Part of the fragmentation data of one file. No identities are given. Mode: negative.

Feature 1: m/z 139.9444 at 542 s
- 139.944 999

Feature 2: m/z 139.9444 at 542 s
- 99.926 999
- 139.944 131

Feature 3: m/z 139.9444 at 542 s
- 99.926 999
- 139.945 133

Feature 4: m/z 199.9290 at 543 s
- 115.921 999
- 199.929 85

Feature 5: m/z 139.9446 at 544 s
- 99.926 999
- 139.945 145

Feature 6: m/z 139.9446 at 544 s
- 99.926 999
- 139.945 141

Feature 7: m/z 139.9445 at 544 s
- 99.926 999
- 139.945 149

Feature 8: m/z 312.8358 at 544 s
- 310.841 96
- 312.836 999

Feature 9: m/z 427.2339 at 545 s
- 115.921 58
- 174.953 49
- 177.903 42
- 342.980 120
- 427.235 999

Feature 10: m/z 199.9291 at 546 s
- 115.921 999
- 199.929 77

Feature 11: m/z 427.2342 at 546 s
- 99.926 27
- 115.921 58
- 173.945 42
- 174.953 55
- 176.896 43
- 177.903 45
- 178.911 15
- 194.906 24
- 342.980 41
- 412.211 32
- 427.235 999

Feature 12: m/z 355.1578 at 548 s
- 99.926 166
- 115.921 105
- 116.929 313
- 355.158 999

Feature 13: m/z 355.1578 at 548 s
- 99.926 161
- 115.921 110
- 116.928 302
- 355.158 999

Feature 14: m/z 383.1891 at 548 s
- 99.926 160
- 115.921 98
- 116.929 267
- 383.189 999

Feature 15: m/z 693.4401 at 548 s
- 99.926 256
- 115.921 679
- 116.929 270
- 281.249 42
- 355.158 704
- 381.174 62
- 383.189 111
- 411.184 85
- 693.441 999

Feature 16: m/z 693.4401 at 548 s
- 99.926 276
- 115.921 691
- 116.928 254
- 281.248 46
- 355.158 754
- 381.174 64
- 383.189 93
- 411.184 92
- 693.441 999

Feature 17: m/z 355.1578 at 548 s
- 355.158 999

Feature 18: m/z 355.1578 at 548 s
- 99.926 161
- 115.921 112
- 116.929 293
- 355.158 999

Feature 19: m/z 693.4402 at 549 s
- 99.926 249
- 115.921 660
- 116.929 250
- 281.249 49
- 355.158 726
- 381.173 66
- 383.190 77
- 411.184 91
- 693.441 999

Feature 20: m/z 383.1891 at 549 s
- 99.926 172
- 115.921 107
- 116.929 268
- 383.189 999

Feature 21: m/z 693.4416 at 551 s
- 99.926 265
- 115.921 699
- 116.929 253
- 355.159 682
- 381.174 64
- 383.190 68
- 411.185 99
- 693.442 999

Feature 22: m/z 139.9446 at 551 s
- 99.926 999
- 111.950 33
- 139.945 146

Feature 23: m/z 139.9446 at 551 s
- 99.926 999
- 111.950 35
- 139.945 137

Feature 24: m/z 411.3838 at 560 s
- 365.379 210
- 411.384 999

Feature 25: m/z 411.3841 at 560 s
- 365.379 224
- 411.385 999

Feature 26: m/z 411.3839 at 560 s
- 365.378 216
- 411.384 999

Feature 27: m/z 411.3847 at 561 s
- 411.385 999

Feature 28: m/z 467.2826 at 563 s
- 99.926 145
- 115.921 93
- 116.929 223
- 467.283 999

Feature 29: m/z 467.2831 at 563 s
- 99.926 140
- 115.921 92
- 116.929 220
- 467.284 999

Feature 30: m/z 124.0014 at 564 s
- 124.001 999

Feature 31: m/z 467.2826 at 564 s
- 467.283 999

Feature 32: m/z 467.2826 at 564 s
- 99.926 139
- 115.921 84
- 116.928 201
- 467.283 999

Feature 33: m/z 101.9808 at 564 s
- 99.926 999

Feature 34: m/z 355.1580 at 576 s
- 355.158 999

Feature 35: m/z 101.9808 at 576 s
- 99.926 999

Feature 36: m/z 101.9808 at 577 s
- 100.926 999
- 101.924 593
- 101.930 110

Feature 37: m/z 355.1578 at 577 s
- 99.926 160
- 115.921 109
- 116.928 291
- 355.158 999

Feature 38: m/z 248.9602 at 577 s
- 112.986 999

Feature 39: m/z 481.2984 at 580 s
- 99.926 77
- 115.921 60
- 116.928 151
- 481.299 999

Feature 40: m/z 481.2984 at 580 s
- 481.298 999

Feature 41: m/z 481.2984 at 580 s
- 99.926 126
- 115.921 87
- 116.928 187
- 481.299 999

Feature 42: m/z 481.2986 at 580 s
- 99.926 76
- 115.921 62
- 116.929 147
- 481.299 999

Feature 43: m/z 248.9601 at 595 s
- 112.986 999

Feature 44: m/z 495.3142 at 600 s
- 115.921 56
- 116.928 142
- 495.315 999

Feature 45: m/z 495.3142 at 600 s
- 99.926 119
- 115.921 78
- 116.929 180
- 495.314 999

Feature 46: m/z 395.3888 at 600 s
- 101.981 999
- 395.389 888

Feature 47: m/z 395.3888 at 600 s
- 330.979 37
- 395.389 999

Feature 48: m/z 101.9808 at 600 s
- 101.981 999

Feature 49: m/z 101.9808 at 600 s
- 99.926 999

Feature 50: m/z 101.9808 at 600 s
- 61.988 999

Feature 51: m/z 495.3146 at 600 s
- 99.926 125
- 115.921 82
- 116.928 180
- 495.315 999

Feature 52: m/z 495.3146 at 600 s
- 99.926 119
- 115.921 75
- 116.928 167
- 495.315 999

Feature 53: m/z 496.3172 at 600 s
- 101.981 558
- 395.389 588
- 396.392 159
- 493.320 135
- 496.317 999

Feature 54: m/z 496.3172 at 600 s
- 99.926 94
- 115.921 51
- 116.929 126
- 117.929 48
- 496.317 999

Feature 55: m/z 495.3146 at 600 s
- 99.926 129
- 115.921 81
- 116.928 186
- 495.315 999

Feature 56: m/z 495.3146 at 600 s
- 99.926 117
- 115.921 72
- 116.928 175
- 495.315 999

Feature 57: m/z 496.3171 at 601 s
- 99.926 91
- 115.921 55
- 116.929 119
- 496.317 999

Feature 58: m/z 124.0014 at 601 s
- 101.981 999
- 124.001 443

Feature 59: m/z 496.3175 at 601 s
- 99.926 102
- 100.926 35
- 115.921 57
- 116.929 129
- 117.929 49
- 496.318 999

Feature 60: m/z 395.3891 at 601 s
- 330.980 35
- 395.390 999
